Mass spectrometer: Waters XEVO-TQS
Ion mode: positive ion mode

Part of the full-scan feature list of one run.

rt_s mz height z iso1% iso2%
449 118.101 2.7e7 - - -
449 117.909 2.3e7 - - -
449 117.973 2.0e7 - - -
450 118.037 2.0e7 - - -
450 117.653 1.4e7 - - -
451 665.857 1.5e7 - - -
452 750.216 1.3e7 - - -
453 751.048 2.3e7 - - -
455 267.681 1.4e7 - - -
458 180.954 1.4e7 - - -
459 179.098 1.7e7 - - -
461 622.270 1.5e7 - - -
462 751.560 1.4e7 - - -
464 710.213 1.3e7 - - -
465 622.142 1.5e7 - - -
466 750.984 2.5e7 - - -
471 710.021 1.5e7 - - -
472 754.056 1.4e7 - - -
473 577.658 1.7e7 - - -
473 161.753 1.4e7 - - -
474 578.106 1.8e7 - - -
474 178.842 1.8e7 - - -
474 622.334 1.4e7 - - -
476 118.229 1.7e7 - - -
477 118.165 2.0e7 - - -
478 709.829 1.6e7 - - -
482 489.971 1.6e7 - - -
486 665.665 1.3e7 - - -
486 161.945 1.3e7 - - -
487 621.950 1.7e7 - - -
487 621.630 1.5e7 - - -
487 621.694 1.5e7 - - -
490 577.786 1.9e7 - - -
492 709.957 1.5e7 - - -
492 710.085 1.4e7 - - -
492 578.362 1.3e7 - - -
493 709.893 1.6e7 - - -
493 534.263 1.5e7 - - -
493 118.293 1.3e7 - - -
494 117.781 1.8e7 - - -
